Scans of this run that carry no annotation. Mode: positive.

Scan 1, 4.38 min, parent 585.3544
++++ > 70 % | 226.9506
+++ 30–70 % | 371.2269, 226.9689
++ 10–30 % | 243.9332, 382.9115, 246.9428, 256.9511, 378.9012, 286.9229, 382.9302, 288.9243, 306.9013, 446.9084, 440.8259, 468.0038, 362.9163, 204.9577, 244.9410, 515.9060, 307.2592, 330.9026, 361.0345

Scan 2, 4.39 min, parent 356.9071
++++ > 70 % | 220.9351, 288.9181
++ 10–30 % | 298.8807, 225.0538, 339.3502, 298.9382, 209.1428, 340.2235, 237.9574, 321.3148, 220.9677, 214.9293, 341.1022, 220.0630, 324.3580, 199.9373, 305.9189, 238.9005, 254.9478, 269.1004, 270.9518, 278.9115

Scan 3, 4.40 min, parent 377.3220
++++ > 70 % | 377.3169
+++ 30–70 % | 296.9361, 295.9328, 310.9139, 219.8723, 254.8984
++ 10–30 % | 232.0766, 337.9796, 244.8978, 282.8625, 283.0865, 318.8811, 200.9212, 346.3213, 250.0924, 226.9514, 236.8771, 309.9294, 205.9648, 215.1224, 249.8939, 357.2573

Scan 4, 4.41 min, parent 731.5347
++++ > 70 % | 731.5430, 226.9511
++ 10–30 % | 729.5466, 288.9217, 302.9039
+ ≤ 10 % | 681.8164, 430.8963, 408.9243, 526.8611, 227.9548, 318.7380, 198.9586, 595.8199, 298.9707, 305.9236, 530.6663, 242.9422, 321.0361, 503.2695, 525.4705, 674.8458, 344.9012

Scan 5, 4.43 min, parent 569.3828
++++ > 70 % | 569.3813, 226.9506
+++ 30–70 % | 362.9242, 371.2229
++ 10–30 % | 232.9096, 267.9290, 227.9518, 456.9084, 330.8358, 553.4319, 431.9248, 372.2192, 232.8961, 296.9646, 495.7369, 267.9941, 300.8875, 330.9416, 270.9554, 473.2827, 474.8225, 197.0022

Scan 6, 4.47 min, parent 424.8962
++++ > 70 % | 288.9234, 239.1468
+++ 30–70 % | 239.1522, 220.9295, 245.1142
++ 10–30 % | 357.1485, 226.9494, 218.9190
+ ≤ 10 % | 219.0242, 246.1451, 412.8620, 195.1245, 322.9528, 203.0315, 358.1114, 407.3501, 212.9299, 231.0562, 261.9144, 324.9620, 409.3175, 195.1117

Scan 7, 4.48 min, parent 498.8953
++++ > 70 % | 226.9513
++ 10–30 % | 226.9751, 283.1707, 225.0524
+ ≤ 10 % | 362.9320, 294.9410, 362.8634, 244.8968, 294.9610, 430.9073, 278.8860, 292.9060, 496.5574, 239.0283, 387.3163, 200.9451, 208.8816, 362.9480, 230.9344, 296.0162, 235.1463, 256.9707

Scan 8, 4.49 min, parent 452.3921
++++ > 70 % | 239.1424
+++ 30–70 % | 246.9456, 240.1612
++ 10–30 % | 423.9525, 368.2252, 413.2633, 307.1331, 347.1679, 239.1822, 286.9258, 328.9153, 342.9027, 435.3693, 208.1500, 319.1081, 239.1656, 301.0309, 305.2526, 323.1488, 270.9790, 291.9401, 384.2854

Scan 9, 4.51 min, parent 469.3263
++++ > 70 % | 226.9493, 283.1684
+++ 30–70 % | 200.9511, 232.9092, 288.9286, 284.9564, 285.2135, 294.9203
++ 10–30 % | 451.3683, 466.3765, 204.9589, 216.9245, 245.1229, 283.9202, 283.2235, 413.2633, 247.0779, 364.7905, 444.7751, 262.9137, 314.8998, 264.8758

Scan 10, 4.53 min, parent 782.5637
++++ > 70 % | 226.9503
+++ 30–70 % | 242.9272
++ 10–30 % | 272.9421, 313.9135, 200.9516, 720.8755, 500.9189, 442.8612, 713.7940, 430.9150, 233.1669, 494.8004, 712.8352, 576.8961, 216.9211, 294.9689, 646.8414, 765.5037, 407.2698, 556.9683, 633.1006, 741.3687

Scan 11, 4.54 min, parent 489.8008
++++ > 70 % | 288.9195
+++ 30–70 % | 422.8733, 226.9503, 200.9504, 352.9014, 216.9289, 420.8726
++ 10–30 % | 317.9612, 353.8138, 262.9232, 356.9131, 254.9760, 352.0394, 284.9518, 200.1690, 212.1488, 226.9629, 428.9665, 220.9313, 227.9649, 294.8821, 300.9512

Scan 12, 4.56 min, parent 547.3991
++++ > 70 % | 305.1387
+++ 30–70 % | 323.1506, 226.9544
++ 10–30 % | 306.1415, 471.7896, 305.1611
+ ≤ 10 % | 318.7894, 211.0310, 288.9208, 479.2370, 324.1554, 220.9368, 198.9577, 200.9525, 305.2108, 414.8831, 267.9224, 336.7987, 305.1757, 273.9454, 232.9077, 214.9350

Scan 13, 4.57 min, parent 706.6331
++++ > 70 % | 706.6314
++ 10–30 % | 226.9518
+ ≤ 10 % | 288.9200, 391.2967, 243.9404, 291.2134, 447.9207, 220.9344, 504.8298, 218.9209, 284.9456, 300.8989, 704.5131, 351.9055, 424.9714, 232.9098, 307.9115, 263.0428, 587.9079, 640.9511, 286.9477, 306.8540

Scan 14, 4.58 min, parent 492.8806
++++ > 70 % | 288.9190
++ 10–30 % | 226.9491, 220.9328, 227.9507, 289.9283, 288.9882, 226.9731, 222.9313
+ ≤ 10 % | 422.8754, 199.0854, 356.9012, 403.0023, 357.1358, 364.9397, 451.3465, 452.1274, 294.8795, 342.7837, 372.9431, 221.1384, 304.9024, 308.9170

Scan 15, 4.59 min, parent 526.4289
++++ > 70 % | 327.2006
+++ 30–70 % | 226.9514, 198.9553
++ 10–30 % | 411.8593, 275.8959, 328.2017, 354.9004, 478.7859, 294.9268, 481.8298, 452.8496, 485.8148, 472.9134, 320.8788, 276.8599, 349.9115, 390.8370, 389.0716, 450.8653, 239.1514, 365.1239, 480.9286

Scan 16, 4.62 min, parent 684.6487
++++ > 70 % | 684.6501
+++ 30–70 % | 310.3093, 292.2997, 226.9509
++ 10–30 % | 328.3177, 666.6249, 293.2881, 311.3127, 667.6393, 282.3136
+ ≤ 10 % | 298.3056, 667.6621, 220.9356, 293.3026, 198.9511, 648.6351, 668.6287, 649.6318, 282.2760, 252.2699, 200.9542, 242.9255

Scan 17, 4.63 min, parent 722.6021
++++ > 70 % | 722.6059
+++ 30–70 % | 226.9505
++ 10–30 % | 242.9250, 427.3247, 198.9534
+ ≤ 10 % | 198.9573, 428.3241, 385.1693, 288.9174, 409.2986, 312.9944, 226.8971, 374.8397, 331.9337, 466.2157, 624.2841, 362.9363, 348.8385, 420.9511, 506.7026, 302.9435, 328.9146

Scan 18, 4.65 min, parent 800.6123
++++ > 70 % | 659.5990
+++ 30–70 % | 660.6003, 800.6168
+ ≤ 10 % | 226.9523, 263.2354, 306.2795, 687.6262, 337.2702, 687.6477, 661.6091, 661.5926, 661.6271, 200.9527, 198.9565, 362.9302, 245.2210, 660.6855, 397.3659, 659.7388, 264.2409, 688.6180, 218.9209

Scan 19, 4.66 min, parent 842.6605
++++ > 70 % | 842.6664
++ 10–30 % | 226.9516, 706.6356
+ ≤ 10 % | 707.6351, 580.4355, 362.9292, 708.6259, 430.8997, 430.9135, 504.2500, 218.9120, 378.8999, 723.7509, 744.7808, 294.9395, 288.9231, 616.7681, 706.6647, 440.2251, 634.8717, 706.6907, 420.8757

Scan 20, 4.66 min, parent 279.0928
++++ > 70 % | 279.0945
++ 10–30 % | 201.0455, 219.0552, 202.0489
+ ≤ 10 % | 205.0150, 205.0015, 219.0820, 220.0607, 205.0344, 217.9878, 218.0199, 238.0472, 202.9988, 235.1275, 237.0256, 200.0023, 203.0686, 206.0198, 220.9313, 199.0120, 197.1269, 227.9002

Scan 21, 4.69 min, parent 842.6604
++++ > 70 % | 842.6653
+ ≤ 10 % | 226.9517, 706.6323, 707.6465, 706.6699, 504.2364, 362.9229, 439.2249, 580.4395, 385.3004, 707.6102, 262.9113, 198.9562, 442.8563, 659.6025, 499.3143, 634.8929, 288.9295, 371.1613, 728.8749, 298.9010, 503.3344

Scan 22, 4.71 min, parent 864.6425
++++ > 70 % | 864.6390
+++ 30–70 % | 226.9478, 681.5849
++ 10–30 % | 659.5891, 805.5732, 682.5777, 660.6028, 806.5630
+ ≤ 10 % | 806.6019, 362.9260, 242.9234, 660.6218, 707.6656, 498.9110, 681.5542, 706.6299, 552.7875, 352.8896, 844.5824, 288.9228, 360.9132, 682.6128

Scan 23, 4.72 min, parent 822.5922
++++ > 70 % | 226.9503, 822.5895
+++ 30–70 % | 681.5811, 659.6006
++ 10–30 % | 660.5946, 707.6309, 682.6052, 256.9658, 706.6224, 685.7906
+ ≤ 10 % | 634.8622, 682.5667, 430.9091, 505.0518, 560.8773, 270.9756, 284.9685, 660.5773, 335.9128, 706.6403, 198.9590, 288.9213

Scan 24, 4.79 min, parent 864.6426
++++ > 70 % | 864.6465
+++ 30–70 % | 226.9504, 681.5808
++ 10–30 % | 682.5825, 805.5645, 659.5991, 659.5826, 660.5974, 806.5685
+ ≤ 10 % | 681.6169, 807.5789, 294.9420, 288.9238, 660.5697, 863.0761, 198.9560, 373.9296, 430.9181, 243.9753, 378.9090, 659.6226, 681.7831

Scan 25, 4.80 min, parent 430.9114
++++ > 70 % | 226.9518
++ 10–30 % | 225.0549, 227.9553
+ ≤ 10 % | 362.8637, 220.8871, 294.8790, 270.9595, 331.3177, 403.8813, 309.2454, 332.9121, 365.0684, 226.8906, 375.3653, 347.1052, 389.9508, 429.3058, 429.3375, 344.9041, 415.3941, 225.0712, 255.2143

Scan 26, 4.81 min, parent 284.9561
++++ > 70 % | 250.1870, 251.1320, 251.1781, 223.2171
+++ 30–70 % | 207.0912, 199.9914, 211.1511, 225.1516, 194.9429, 226.1196, 227.9303, 262.1671, 207.1794, 199.9113, 214.9293, 200.1430, 255.2143, 270.2216, 228.9274, 209.0432, 242.9541, 265.2671

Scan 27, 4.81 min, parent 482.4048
++++ > 70 % | 283.1766
++ 10–30 % | 387.9884, 226.9480, 288.9199, 221.1452, 284.1786
+ ≤ 10 % | 384.9069, 471.8285, 295.7976, 327.9326, 226.9606, 346.9598, 371.1155, 398.9225, 227.2144, 263.9846, 419.9969, 200.9668, 262.9212, 351.9189, 238.9070, 239.1467

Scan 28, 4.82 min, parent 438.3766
++++ > 70 % | 239.1488
++ 10–30 % | 226.9488, 306.1411, 236.9169
+ ≤ 10 % | 232.8974, 286.9191, 300.9273, 227.2398, 312.1108, 324.8268, 377.9321, 256.9511, 220.9814, 232.9088, 254.9185, 304.8944, 420.1129, 226.9675, 250.1844, 290.9116, 296.9730, 306.9078

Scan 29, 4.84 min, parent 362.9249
++++ > 70 % | 226.9514
+++ 30–70 % | 227.9585, 225.0528
++ 10–30 % | 226.9767, 294.8741, 225.0634, 217.1095, 253.1885, 227.0468, 251.0520, 312.8956, 197.1935, 255.1898, 265.1649, 231.1098, 260.8897, 288.1780, 320.9950, 329.3284, 322.9149, 329.2201, 361.3196

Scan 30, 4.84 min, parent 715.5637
++++ > 70 % | 715.5630
+++ 30–70 % | 226.9516
+ ≤ 10 % | 232.9065, 500.8979, 444.8838, 601.8130, 303.2328, 376.9181, 363.9196, 288.9213, 371.1627, 200.9516, 227.0088, 392.8839, 608.8769, 463.1996, 490.8929, 378.3310, 445.0156, 413.9055, 337.7996, 292.9296
